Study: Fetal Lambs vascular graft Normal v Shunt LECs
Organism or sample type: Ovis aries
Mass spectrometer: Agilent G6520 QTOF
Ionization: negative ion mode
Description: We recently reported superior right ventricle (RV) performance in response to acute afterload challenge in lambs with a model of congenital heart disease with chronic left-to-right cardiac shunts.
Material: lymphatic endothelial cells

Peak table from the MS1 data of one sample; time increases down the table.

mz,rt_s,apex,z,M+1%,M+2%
222.027,1144,9.8e2,-,-,-
390.251,1145,1.1e3,-,-,-
226.943,1145,9.7e2,-,-,-
156.943,1146,1.5e3,-,-,-
478.881,1146,7.9e2,-,-,-
323.931,1147,1.5e3,-,-,-
408.863,1147,1.1e3,-,-,-
196.881,1148,1.1e3,-,-,-
1031.014,1148,9.3e2,-,-,-
194.936,1149,1.5e3,-,-,-
252.906,1149,1.2e3,-,-,-
416.805,1149,8.5e2,-,-,-
414.810,1150,1.0e3,-,-,-
496.886,1150,8.1e2,-,-,-
192.885,1151,1.6e3,-,-,-
414.861,1152,9.4e2,-,-,-
176.045,1152,8.6e2,-,-,-
194.987,1152,8.2e2,-,-,-
171.138,1153,1.5e3,-,-,-
474.839,1153,1.5e3,-,-,-
310.899,1153,1.3e3,-,-,-
198.959,1153,1.0e3,-,-,-
498.875,1153,9.1e2,-,-,-
291.197,1153,8.9e2,-,-,-
227.204,1154,9.7e2,-,-,-
424.838,1154,9.6e2,-,-,-
243.968,1155,8.8e2,-,-,-
280.235,1155,8.8e2,-,-,-
256.238,1156,1.0e3,-,-,-
233.044,1156,8.8e2,-,-,-
171.136,1158,1.1e3,-,-,-
434.859,1158,8.8e2,-,-,-
398.852,1159,9.2e2,-,-,-
581.366,1159,8.4e2,-,-,-
286.914,1159,7.8e2,-,-,-
410.851,1160,1.4e3,-,-,-
354.851,1160,9.8e2,-,-,-
390.254,1161,8.4e2,-,-,-
274.880,1161,8.2e2,-,-,-
194.933,1162,1.2e3,-,-,-
199.169,1162,1.1e3,-,-,-
443.253,1162,8.6e2,-,-,-
305.219,1162,8.5e2,-,-,-
282.251,1163,1.5e3,-,-,-
414.834,1163,1.0e3,-,-,-
196.879,1164,1.2e3,-,-,-
172.830,1164,1.1e3,-,-,-
370.866,1164,1.1e3,-,-,-
286.911,1164,8.4e2,-,-,-
276.945,1165,1.2e3,-,-,-
882.997,1165,9.2e2,-,-,-
440.861,1165,8.9e2,-,-,-
434.867,1166,9.6e2,-,-,-
358.874,1166,8.3e2,-,-,-
272.884,1167,7.8e2,-,-,-
408.859,1168,1.2e3,-,-,-
580.257,1168,9.8e2,-,-,-
198.956,1170,1.0e3,-,-,-
223.022,1170,9.8e2,-,-,-
136.871,1170,9.7e2,-,-,-
243.968,1170,7.9e2,-,-,-
193.028,1172,1.4e3,-,-,-
476.844,1172,9.8e2,-,-,-
176.929,1172,8.8e2,-,-,-
527.964,1173,1.1e3,-,-,-
209.004,1173,8.7e2,-,-,-
171.101,1173,8.0e2,-,-,-
414.846,1174,1.1e3,-,-,-
161.002,1175,9.0e2,-,-,-
496.876,1175,8.0e2,-,-,-
191.015,1176,1.1e3,-,-,-
422.841,1176,8.7e2,-,-,-
264.031,1177,1.1e3,-,-,-
463.994,1180,1.2e3,-,-,-
473.267,1180,7.9e2,-,-,-
398.856,1181,1.1e3,-,-,-
370.870,1181,1.0e3,-,-,-
407.278,1181,9.8e2,-,-,-
196.881,1182,1.2e3,-,-,-
265.147,1182,1.1e3,-,-,-
176.928,1183,1.0e3,-,-,-
158.921,1183,8.9e2,-,-,-
216.923,1184,9.4e2,-,-,-
256.239,1185,1.1e3,-,-,-
134.974,1185,7.8e2,-,-,-
338.895,1186,8.8e2,-,-,-
473.840,1186,8.6e2,-,-,-
180.861,1186,8.0e2,-,-,-
201.025,1187,1.2e3,-,-,-
440.856,1187,1.1e3,-,-,-
434.875,1187,8.5e2,-,-,-
311.165,1187,8.0e2,-,-,-
174.958,1188,1.4e3,-,-,-
233.924,1188,9.1e2,-,-,-
280.238,1188,7.7e2,-,-,-
310.903,1189,1.3e3,-,-,-
234.918,1189,1.2e3,-,-,-
222.028,1190,9.5e2,-,-,-
265.037,1190,9.0e2,-,-,-
475.843,1191,1.1e3,-,-,-
305.216,1191,8.0e2,-,-,-
300.998,1192,9.9e2,-,-,-
98.951,1192,9.6e2,-,-,-
300.992,1193,1.2e3,-,-,-
390.251,1193,8.3e2,-,-,-
233.041,1193,8.1e2,-,-,-
422.842,1193,7.8e2,-,-,-
252.905,1194,1.4e3,-,-,-
691.970,1194,9.8e2,-,-,-
378.988,1195,1.3e3,-,-,-
473.851,1195,9.0e2,-,-,-
354.847,1195,7.9e2,-,-,-
414.546,1196,1.5e3,-,-,-
256.900,1196,1.0e3,-,-,-
291.199,1198,8.7e2,-,-,-
196.879,1199,1.2e3,-,-,-
475.840,1200,1.4e3,-,-,-
201.024,1200,1.3e3,-,-,-
256.235,1200,1.1e3,-,-,-
199.170,1201,1.1e3,-,-,-
473.846,1201,9.7e2,-,-,-
274.881,1202,7.8e2,-,-,-
191.013,1203,1.0e3,-,-,-
476.839,1204,1.2e3,1,34,-
387.545,1205,9.2e2,-,-,-
776.107,1205,9.1e2,-,-,-
319.227,1205,8.4e2,-,-,-
387.552,1206,1.3e3,-,-,-
256.897,1206,1.2e3,-,-,-
176.045,1206,1.0e3,-,-,-
424.842,1206,7.9e2,-,-,-
325.184,1207,1.1e3,-,-,-
424.836,1207,1.0e3,-,-,-
434.868,1207,8.8e2,-,-,-
168.834,1207,8.2e2,-,-,-
294.889,1208,9.5e2,-,-,-
398.860,1209,1.2e3,1,38,-
265.035,1209,1.1e3,-,-,-
201.023,1209,1.0e3,-,-,-
395.865,1210,1.2e3,-,-,-
286.914,1210,8.3e2,-,-,-
243.967,1210,8.0e2,-,-,-
265.150,1210,7.8e2,-,-,-
1062.016,1212,7.7e2,-,-,-
807.991,1213,1.3e3,-,-,-
855.982,1213,7.8e2,-,-,-
414.844,1214,1.5e3,-,-,-
410.854,1214,1.3e3,-,-,-
196.885,1214,1.1e3,-,-,-
227.201,1214,1.0e3,-,-,-
193.024,1215,1.6e3,-,-,-
978.976,1215,8.4e2,-,-,-
358.874,1215,7.9e2,-,-,-
143.107,1216,1.5e3,-,-,-
170.832,1216,1.4e3,-,-,-
310.902,1218,1.3e3,-,-,-
223.022,1218,1.1e3,-,-,-
233.924,1218,9.7e2,-,-,-
280.237,1218,8.7e2,-,-,-
208.068,1218,8.3e2,-,-,-
543.958,1219,9.4e2,-,-,-
233.043,1219,8.1e2,-,-,-
264.035,1220,8.6e2,-,-,-
209.005,1221,1.1e3,-,-,-
865.998,1221,9.8e2,1,48,-
168.835,1221,9.2e2,-,-,-
691.973,1222,1.2e3,-,-,-
256.236,1224,1.2e3,-,-,-
274.882,1226,9.6e2,-,-,-
186.976,1227,9.3e2,-,-,-
191.012,1229,8.2e2,-,-,-
280.936,1230,8.8e2,-,-,-
276.945,1231,1.4e3,-,-,-
138.940,1231,1.2e3,-,-,-
233.922,1231,9.9e2,-,-,-
416.804,1231,8.5e2,-,-,-
440.859,1232,1.2e3,1,34,-
438.854,1233,1.5e3,-,-,-
208.934,1233,8.1e2,-,-,-
216.924,1234,1.1e3,-,-,-
286.910,1234,9.1e2,-,-,-
265.148,1234,8.8e2,-,-,-
218.925,1235,8.7e2,-,-,-
294.891,1235,8.3e2,-,-,-
473.844,1236,1.2e3,-,-,-
222.026,1236,1.1e3,-,-,-
338.895,1236,1.0e3,-,-,-
396.220,1237,8.6e2,-,-,-
252.904,1238,1.5e3,-,-,-
398.859,1238,1.4e3,-,-,-
580.255,1238,9.2e2,-,-,-
535.809,1238,9.1e2,-,-,-
325.186,1238,9.0e2,-,-,-
406.861,1239,9.8e2,-,-,-
257.923,1240,8.8e2,-,-,-
305.219,1240,8.4e2,-,-,-
434.869,1241,1.0e3,-,-,-
272.880,1241,8.6e2,-,-,-
196.880,1242,1.3e3,-,-,-
807.989,1242,1.3e3,-,-,-
434.861,1243,9.3e2,-,-,-
223.024,1244,1.2e3,-,-,-
293.890,1244,9.4e2,-,-,-
198.956,1244,8.4e2,-,-,-
243.966,1246,8.9e2,-,-,-
233.924,1248,1.0e3,-,-,-
358.880,1248,8.9e2,-,-,-
251.016,1248,8.0e2,-,-,-
338.896,1249,1.2e3,-,-,-
422.847,1249,9.8e2,-,-,-
291.200,1249,9.5e2,-,-,-
186.974,1249,9.4e2,-,-,-
176.044,1249,9.2e2,-,-,-
476.838,1250,1.6e3,-,-,-
325.184,1250,9.0e2,-,-,-
434.874,1252,8.2e2,-,-,-
476.842,1254,1.5e3,-,-,-
234.919,1254,1.3e3,-,-,-
218.927,1255,1.1e3,-,-,-
250.016,1255,8.4e2,-,-,-
1033.984,1255,7.8e2,-,-,-
156.947,1256,1.5e3,-,-,-
578.814,1256,8.3e2,-,-,-
997.012,1256,8.2e2,-,-,-
196.880,1257,1.5e3,-,-,-
410.855,1257,1.4e3,-,-,-
445.188,1257,8.6e2,-,-,-
424.842,1258,8.3e2,-,-,-
416.804,1258,8.1e2,-,-,-
248.970,1259,1.5e3,-,-,-
252.906,1259,1.2e3,-,-,-
176.045,1259,1.0e3,-,-,-
122.967,1259,9.7e2,-,-,-
311.167,1260,8.7e2,-,-,-
191.011,1260,7.8e2,-,-,-
256.236,1261,1.1e3,-,-,-
265.034,1262,1.2e3,-,-,-
216.923,1262,1.1e3,-,-,-
406.864,1262,1.0e3,-,-,-
172.830,1263,9.4e2,-,-,-
424.837,1263,8.4e2,-,-,-
253.025,1263,8.1e2,-,-,-
256.897,1264,1.3e3,-,-,-
434.872,1264,9.9e2,-,-,-
358.878,1264,9.6e2,-,-,-
176.931,1264,9.1e2,-,-,-
234.919,1265,1.2e3,-,-,-
209.005,1266,9.6e2,-,-,-
158.921,1266,7.8e2,-,-,-
278.944,1267,1.3e3,-,-,-
430.835,1267,7.9e2,-,-,-
500.856,1270,8.5e2,-,-,-
496.875,1270,8.3e2,-,-,-
390.250,1271,8.8e2,-,-,-
250.021,1271,8.0e2,-,-,-
234.921,1272,1.1e3,-,-,-
186.977,1272,9.4e2,-,-,-
257.922,1273,9.7e2,-,-,-
436.858,1274,1.6e3,-,-,-
439.866,1274,7.7e2,-,-,-
691.975,1275,1.3e3,-,-,-
457.830,1275,8.7e2,-,-,-
274.880,1276,1.4e3,-,-,-
1062.019,1276,9.3e2,-,-,-
172.830,1277,8.9e2,-,-,-
416.805,1277,8.8e2,-,-,-
264.033,1278,1.1e3,-,-,-
284.267,1279,9.0e2,-,-,-
256.234,1280,1.0e3,-,-,-
415.867,1280,8.6e2,-,-,-
358.875,1281,9.9e2,-,-,-
325.185,1282,9.8e2,-,-,-
218.925,1282,8.4e2,-,-,-
205.020,1282,8.4e2,-,-,-
243.970,1282,8.1e2,-,-,-
518.845,1283,9.4e2,-,-,-
396.216,1284,9.2e2,-,-,-
370.868,1285,1.5e3,-,-,-
300.995,1285,1.4e3,-,-,-
535.811,1285,1.0e3,-,-,-
1176.232,1285,8.5e2,-,-,-
166.025,1286,1.0e3,-,-,-
251.018,1286,1.0e3,-,-,-
186.977,1286,8.5e2,-,-,-
256.895,1287,1.2e3,-,-,-
498.875,1287,1.0e3,-,-,-
286.909,1287,9.1e2,-,-,-
443.248,1287,7.9e2,-,-,-
410.853,1288,1.3e3,-,-,-
252.908,1288,1.2e3,-,-,-
201.027,1288,1.0e3,-,-,-
233.043,1289,9.4e2,-,-,-
337.900,1290,1.6e3,-,-,-
166.022,1291,1.2e3,-,-,-
407.279,1292,9.4e2,-,-,-
440.861,1293,1.5e3,-,-,-
248.970,1293,1.5e3,-,-,-
473.847,1293,1.4e3,-,-,-
198.957,1293,9.3e2,-,-,-
293.891,1293,9.2e2,-,-,-
354.853,1294,9.5e2,-,-,-
416.871,1294,9.3e2,-,-,-
533.809,1296,7.8e2,-,-,-
196.879,1297,1.5e3,-,-,-
473.265,1297,7.9e2,-,-,-
201.023,1298,1.1e3,-,-,-
457.838,1300,8.1e2,-,-,-
256.898,1301,1.4e3,-,-,-
134.973,1301,9.6e2,-,-,-
250.018,1301,9.1e2,-,-,-
286.911,1301,8.1e2,-,-,-
518.852,1302,1.5e3,-,-,-
294.889,1302,1.1e3,-,-,-
305.219,1302,1.1e3,-,-,-
434.873,1302,1.1e3,-,-,-
436.856,1303,1.5e3,-,-,-
276.945,1303,1.4e3,-,-,-
170.832,1304,1.3e3,-,-,-
354.852,1304,1.0e3,-,-,-
198.872,1304,8.5e2,-,-,-
422.852,1304,7.8e2,-,-,-
209.007,1305,1.1e3,-,-,-
580.251,1306,8.7e2,-,-,-
443.254,1306,8.2e2,-,-,-
462.897,1306,7.7e2,-,-,-
265.034,1307,1.2e3,-,-,-
176.928,1307,1.1e3,-,-,-
168.834,1308,9.7e2,-,-,-
300.997,1308,9.6e2,-,-,-
115.076,1308,8.4e2,-,-,-
406.869,1308,7.9e2,-,-,-
280.939,1309,8.1e2,-,-,-
223.022,1310,1.3e3,-,-,-
370.871,1310,1.3e3,-,-,-
396.214,1310,9.3e2,-,-,-
161.005,1310,8.4e2,-,-,-
460.898,1310,8.2e2,-,-,-
253.027,1310,7.9e2,-,-,-
252.905,1311,1.5e3,-,-,-
218.921,1311,1.0e3,-,-,-
218.926,1312,1.1e3,-,-,-
424.838,1313,8.1e2,-,-,-
410.851,1314,1.3e3,-,-,-
222.027,1314,1.0e3,-,-,-
233.926,1314,9.9e2,-,-,-
407.280,1314,7.9e2,-,-,-
638.781,1316,8.1e2,-,-,-
199.170,1317,8.6e2,-,-,-
209.004,1318,1.2e3,-,-,-
168.836,1318,8.0e2,-,-,-
535.806,1320,1.5e3,-,-,-
982.309,1320,9.2e2,-,-,-
338.895,1323,1.4e3,-,-,-
253.028,1324,1.1e3,-,-,-
134.974,1324,8.6e2,-,-,-
291.200,1324,8.3e2,-,-,-
214.911,1324,8.3e2,-,-,-
496.881,1324,7.9e2,-,-,-
252.908,1325,1.4e3,-,-,-
197.040,1325,1.2e3,-,-,-
253.024,1325,9.4e2,-,-,-
350.848,1326,9.6e2,-,-,-
305.217,1327,1.1e3,-,-,-
198.956,1327,9.5e2,-,-,-
264.035,1327,9.2e2,-,-,-
396.214,1327,8.8e2,-,-,-
138.939,1328,8.5e2,-,-,-
257.926,1329,1.0e3,-,-,-
201.022,1330,1.1e3,-,-,-
116.071,1330,8.8e2,-,-,-
168.965,1330,7.9e2,-,-,-
186.972,1331,1.5e3,-,-,-
193.029,1331,1.2e3,-,-,-
1176.232,1331,8.2e2,-,-,-
430.837,1331,8.0e2,-,-,-
166.024,1332,7.9e2,-,-,-
416.809,1333,9.0e2,-,-,-
325.182,1333,8.6e2,-,-,-
161.002,1334,8.3e2,-,-,-
201.025,1335,1.2e3,-,-,-
233.042,1335,9.8e2,-,-,-
354.850,1336,1.0e3,-,-,-
136.872,1336,8.0e2,-,-,-
415.870,1336,8.0e2,-,-,-
176.932,1338,9.1e2,-,-,-
280.937,1338,8.5e2,-,-,-
294.892,1338,8.2e2,-,-,-
134.971,1338,7.9e2,-,-,-
265.034,1340,1.4e3,-,-,-
434.868,1340,9.5e2,-,-,-
535.811,1341,1.1e3,-,-,-
443.254,1341,8.3e2,-,-,-
318.895,1342,9.4e2,-,-,-
406.864,1342,9.4e2,-,-,-
166.021,1343,9.6e2,-,-,-
420.858,1343,8.2e2,-,-,-
498.874,1343,8.2e2,-,-,-
424.838,1343,7.8e2,-,-,-
276.944,1344,1.6e3,-,-,-
274.880,1344,1.5e3,3,25,-
